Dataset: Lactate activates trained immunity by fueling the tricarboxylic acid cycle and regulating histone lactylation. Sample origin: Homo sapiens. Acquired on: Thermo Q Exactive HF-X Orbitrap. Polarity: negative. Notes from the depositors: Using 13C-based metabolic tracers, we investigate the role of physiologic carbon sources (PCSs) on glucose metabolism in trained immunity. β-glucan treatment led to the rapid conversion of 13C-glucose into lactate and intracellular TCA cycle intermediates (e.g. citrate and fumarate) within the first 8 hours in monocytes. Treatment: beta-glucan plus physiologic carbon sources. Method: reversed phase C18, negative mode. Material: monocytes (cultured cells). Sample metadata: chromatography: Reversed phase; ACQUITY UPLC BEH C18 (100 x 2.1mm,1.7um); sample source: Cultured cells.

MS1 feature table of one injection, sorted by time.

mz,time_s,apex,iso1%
154.8265,566,9.6e3,-
568.2684,566,1.6e5,35
301.1659,566,8.3e4,-
445.2210,566,4.4e4,-
348.1703,566,1.9e4,-
663.2773,566,1.7e4,-
736.2887,566,1.3e4,-
590.2498,566,1.2e4,-
431.2912,567,3.0e4,39
557.4611,567,2.1e4,50
311.2015,567,1.7e4,-
151.0613,567,1.5e4,-
81.2975,567,1.2e4,-
586.3152,567,1.1e4,-
377.2585,568,7.4e4,-
393.1713,568,2.7e4,-
309.2435,568,2.1e4,-
439.2014,568,1.8e4,-
476.2779,568,1.8e4,-
524.2774,568,1.6e4,-
377.2282,568,1.4e4,-
167.9749,568,1.3e4,-
159.1028,568,1.2e4,-
73.2960,568,1.1e4,-
531.2717,569,5.4e4,-
145.0507,569,3.1e4,-
87.0087,569,2.5e4,-
417.2854,569,2.5e4,-
377.3164,569,1.7e4,-
173.0820,569,1.6e4,-
483.2810,569,1.4e4,-
147.0664,569,1.0e4,-
299.2590,569,1.9e5,18
319.2278,569,1.2e5,24
575.2604,569,4.0e4,-
126.8202,569,2.5e4,-
283.2277,569,2.3e4,-
693.5445,569,2.1e4,-
663.2927,569,1.6e4,-
324.2544,569,1.5e4,-
826.5623,569,1.3e4,-
377.2952,569,1.2e4,-
297.2434,570,1.9e5,16
366.2649,570,4.2e4,-
459.2367,570,2.6e4,-
711.2779,570,2.0e4,-
654.3060,570,1.2e4,-
414.2648,571,3.5e4,-
116.9209,571,3.2e4,-
71.4786,571,2.6e4,-
460.1950,571,1.3e4,-
687.2788,571,1.3e5,43
99.9258,571,3.9e4,-
155.0754,571,3.9e4,-
144.9236,571,3.6e4,-
187.9419,571,3.2e4,-
154.8265,571,3.2e4,-
755.2670,571,2.6e4,53
96.5609,571,2.6e4,-
173.9263,571,2.4e4,-
129.9365,571,1.6e4,-
112.9716,571,1.4e4,-
191.0198,571,1.2e4,-
439.1648,571,1.1e4,-
424.2467,571,1.0e4,-
154.8245,572,1.3e5,-
512.2987,572,8.8e4,26
101.9338,572,5.2e4,-
231.9315,572,4.2e4,-
265.1477,572,3.8e4,-
775.5315,572,2.3e4,52
241.0118,572,1.8e4,-
409.2359,572,1.6e4,-
391.9066,572,1.0e4,-
130.9443,572,1.2e5,-
544.2670,572,1.1e5,24
586.3153,572,5.9e4,36
483.2515,572,5.6e4,22
634.3159,572,5.1e4,-
882.6171,572,4.6e4,-
498.2622,572,4.4e4,-
152.9960,572,3.7e4,-
469.2566,572,3.6e4,-
315.2540,572,3.5e4,-
663.2778,572,3.4e4,35
148.8244,572,3.1e4,-
590.2503,572,3.0e4,-
747.5672,572,2.5e4,-
98.9392,572,2.4e4,-
381.2596,572,2.0e4,-
376.9272,572,1.7e4,-
264.1602,572,1.5e4,-
102.9320,572,1.2e4,-
628.3269,573,1.0e5,50
645.3064,573,6.3e4,-
578.2889,573,5.7e4,39
394.2628,573,3.9e4,22
538.3143,573,3.5e4,-
134.8948,573,1.9e4,-
582.2845,573,1.9e4,-
459.2509,573,1.8e4,-
447.2180,573,1.8e4,-
472.2401,573,1.7e4,-
450.1662,573,1.7e4,-
360.2215,573,1.5e4,-
461.2338,573,1.2e4,-
674.3099,573,1.2e4,-
531.2720,574,1.6e5,26
269.2120,574,8.3e4,16
562.3154,574,4.0e4,33
520.2672,574,3.9e4,25
384.2542,574,2.9e4,-
610.3167,574,2.4e4,-
474.2622,574,2.4e4,-
253.2171,574,2.1e4,-
103.0037,574,1.7e4,-
299.2016,574,1.5e4,-
113.9262,574,1.3e4,-
446.2244,574,1.2e4,-
604.3252,574,3.0e4,34
287.2014,574,1.5e4,-
74.0247,574,1.4e4,-
575.2604,575,7.8e4,31
531.3463,575,7.1e4,29
126.8202,575,6.1e4,-
380.2805,575,3.5e4,-
552.2717,575,3.3e4,-
336.2544,575,2.4e4,-
643.2486,575,2.1e4,-
428.2804,575,1.7e4,-
126.8217,575,1.5e4,-
360.2548,575,1.4e4,-
127.0711,575,1.4e4,-
125.0010,575,1.1e4,-
345.2435,576,1.1e5,21
603.5026,576,7.7e4,42
239.0595,576,7.6e4,-
165.0409,576,2.6e4,-
325.2748,576,2.2e4,-
240.0590,576,1.4e4,-
383.2911,576,5.2e4,23
339.2153,576,4.4e4,17
395.2438,576,2.9e4,-
223.0283,576,2.7e4,-
248.9602,576,1.5e4,-
377.2956,576,1.5e4,-
621.3059,577,1.1e5,30
634.3162,577,1.0e5,35
571.2891,577,5.1e4,-
566.2890,577,4.3e4,47
407.2833,577,2.6e4,27
481.2356,577,2.2e4,-
345.2104,577,2.2e4,-
597.4917,577,1.4e4,-
378.2900,577,1.2e4,-
380.1291,577,1.1e4,-
691.5391,577,2.6e5,50
469.2654,577,1.6e5,17
583.4763,577,9.6e4,38
319.1889,577,7.7e4,18
321.2434,577,6.8e4,24
168.9489,577,6.2e4,-
705.5547,577,4.3e4,53
436.2528,577,4.0e4,32
948.5988,577,3.9e4,61
792.5581,577,2.6e4,-
830.5937,577,1.9e4,-
180.9732,577,1.9e4,-
452.2781,577,1.9e4,-
523.2462,577,1.8e4,-
361.1634,577,1.7e4,-
102.9568,577,1.5e4,-
662.5733,577,1.5e4,-
681.5105,577,1.4e4,41
645.5328,577,1.4e4,44
157.0119,577,1.3e4,-
748.5729,577,1.3e4,-
159.0664,577,1.2e4,-
147.0300,577,1.2e4,-
435.2780,577,1.2e4,-
892.6097,577,1.2e4,51
1016.5838,577,1.1e4,-
663.5062,577,1.0e4,-
133.0507,577,1.0e4,-
883.6200,577,9.7e3,-
645.3055,578,1.9e5,37
75.0087,578,9.0e4,-
377.2595,578,8.5e4,-
435.2514,578,6.0e4,-
331.2675,578,5.8e4,-
421.2988,578,5.5e4,23
145.0507,578,3.1e4,-
94.5705,578,2.1e4,-
625.4519,578,1.3e4,-
453.2709,578,1.3e4,-
457.2550,578,1.3e4,-
73.2953,578,1.0e4,-
376.7747,578,1.0e4,-
450.2623,579,1.8e5,19
398.2698,579,8.4e4,32
433.2359,579,3.1e4,28
495.2716,579,1.2e4,-
752.5541,579,1.0e4,-
350.2701,579,1.5e5,21
236.1053,579,8.8e4,-
533.2876,579,5.3e4,25
374.2702,579,5.2e4,-
337.2054,579,4.0e4,-
620.3010,579,2.3e4,-
405.2066,579,1.4e4,-
748.3092,579,1.3e4,-
377.2993,579,1.2e4,-
655.5341,579,1.1e4,-
526.3135,579,1.0e4,-
120.8201,579,9.9e3,-
538.3140,580,2.0e5,23
495.2513,580,7.7e4,33
341.2696,580,3.4e4,16
570.2840,580,3.1e4,-
365.3426,580,3.0e4,36
185.0819,580,1.7e4,-
686.3332,580,1.4e4,-
131.0716,580,7.5e4,-
680.3206,580,5.5e4,39
433.2594,580,4.9e4,36
342.2650,580,2.2e4,-
293.2120,580,1.5e4,-
153.0849,581,3.9e4,-
552.3083,581,3.8e4,-
557.2891,581,3.7e4,-
463.2251,581,3.1e4,-
509.2956,581,2.2e4,-
412.2523,581,1.9e4,-
486.3434,581,1.8e4,-
557.3633,582,7.5e4,31
631.4771,582,1.9e4,-
147.0848,582,1.2e4,-
100.9336,582,2.2e5,-
447.2516,582,1.9e5,21
299.2015,582,7.3e4,18
597.3043,582,6.7e4,27
409.3072,582,6.4e4,26
632.3211,582,4.9e4,29
239.2015,582,1.8e4,-
504.3084,582,1.5e4,-
284.2673,582,1.3e4,-
421.2600,582,1.2e4,-
381.2758,582,9.7e3,-
166.9825,582,9.5e3,-
279.2327,583,1.8e5,17
629.5193,583,3.0e4,-
144.1031,583,1.3e4,-
577.2551,583,7.8e4,25
377.2587,583,7.7e4,-
415.2253,583,4.4e4,26
468.3325,583,3.0e4,-
546.2831,583,2.2e4,-
74.3122,583,1.5e4,-
145.0871,583,1.1e4,-
127.3189,584,1.6e5,-
533.2876,584,1.1e5,24
1019.5432,584,6.2e4,-
127.5697,584,4.3e4,-
127.3204,584,3.8e4,-
609.1918,584,2.7e4,-
919.5218,584,2.0e4,-
134.8948,584,1.9e4,-
592.2655,584,6.4e4,33
580.3049,584,4.6e4,36
1049.5637,584,3.4e4,-
608.3198,584,2.4e4,-
208.9766,584,1.8e4,-
94.5707,584,1.7e4,-
934.5327,584,1.0e4,-
580.3258,585,1.6e5,22
120.8202,585,7.0e4,-
680.3211,585,5.6e4,-
303.7980,585,3.4e4,-
152.9959,585,3.2e4,-
570.2844,585,3.1e4,-
121.3188,585,2.7e4,-
520.9797,585,2.7e4,-
120.8216,585,2.2e4,-
356.2805,585,1.9e4,-
256.2361,585,1.7e4,-
121.0711,585,1.3e4,-
148.0440,585,1.1e4,-
311.2224,585,9.5e3,-
131.0716,586,2.5e5,-
552.3084,586,2.2e5,30
153.0849,586,2.1e5,-
131.3225,586,7.0e4,-
153.3358,586,6.6e4,-
131.0732,586,6.6e4,-
153.0869,586,5.5e4,-
557.2893,586,4.7e4,-
525.2993,586,3.6e4,-
654.3420,586,3.5e4,39
171.0776,586,3.2e4,-
594.3202,586,2.8e4,-
499.3201,586,2.7e4,-
608.1704,586,2.3e4,-
131.3240,586,2.3e4,-
529.2795,586,2.1e4,-
527.6064,586,2.1e4,-
196.0380,586,2.0e4,-
616.5357,586,1.8e4,-
135.0314,586,1.8e4,-
281.2272,586,1.8e4,-
141.4389,586,1.7e4,-
312.2544,586,1.4e4,-
602.2894,586,3.3e4,-
115.3187,586,2.7e4,-
458.2736,586,2.7e4,-
257.2273,586,2.3e4,-
224.0692,586,2.1e4,-
314.2206,586,2.1e4,-
75.3056,587,7.2e4,-
125.0716,587,4.4e4,-
368.2807,587,3.3e4,-
75.3063,587,2.0e4,-
75.5565,587,1.5e4,-
125.0730,587,1.5e4,-
185.1183,587,1.2e4,-
633.4931,588,1.2e5,54
528.3083,588,8.7e4,35
147.0849,588,7.0e4,-
538.2930,588,4.8e4,29
410.2734,588,3.3e4,-
486.2855,588,2.7e4,-
147.0868,588,2.0e4,-
377.2295,588,2.0e4,-
647.5094,588,1.9e4,-
1043.6111,588,1.6e4,-
147.3357,588,1.5e4,-
158.9786,588,1.4e4,-
602.3009,588,1.2e4,-
399.2540,588,5.3e4,-
119.0715,588,3.8e4,-
117.0194,588,3.3e4,-
369.2048,588,3.3e4,31
434.2734,588,1.6e4,-
377.2491,588,1.5e4,-
321.2435,588,1.4e4,-
119.0728,588,1.2e4,-
379.3036,588,1.1e4,-
526.2935,589,1.1e5,28
504.3088,589,8.4e4,27
141.0849,589,6.4e4,-
514.2932,589,5.7e4,25
409.2359,589,4.0e4,-
623.5093,589,2.6e4,-
141.0866,589,1.8e4,-
367.2854,589,1.7e4,-
141.3357,589,1.4e4,-
609.4937,589,1.4e5,38
750.5480,589,1.2e5,44
614.3490,589,1.1e5,38
632.3193,589,7.4e4,35
326.2700,589,6.5e4,21
345.2046,589,6.4e4,21
289.2171,589,4.3e4,-
583.3786,589,3.8e4,27
544.2647,589,1.5e4,-
299.2590,590,1.2e5,24
313.2171,590,6.6e4,-
347.2592,590,5.8e4,20
606.3411,590,4.8e4,-
522.2830,590,4.7e4,24
285.2433,590,3.8e4,-
127.3242,590,3.3e4,-
129.0194,590,2.0e4,-
450.3150,590,1.3e4,-
377.1415,590,1.3e4,-
343.2491,590,1.3e4,-
554.3017,590,1.2e4,-
700.3074,590,1.2e4,-
127.3256,590,1.1e4,-
377.3032,590,1.0e4,-
265.2170,590,6.2e4,-
351.2540,590,5.0e4,-
180.9852,590,3.3e4,-
382.2963,590,2.2e4,-
577.2762,590,1.8e4,-
406.3074,590,1.8e4,-
377.3175,590,1.8e4,-
838.6006,590,1.7e4,60
434.2674,590,1.2e4,-
235.1213,590,1.2e4,-
173.9262,590,1.2e4,-
220.1467,590,1.1e4,-
113.9890,590,1.1e4,-
100.9336,591,2.1e5,-
691.5393,591,1.8e5,53
165.9792,591,9.7e4,9
377.2870,591,7.3e4,-
331.2675,591,4.7e4,-
647.3212,591,3.7e4,27
857.6144,591,3.2e4,-
470.2685,591,2.8e4,-
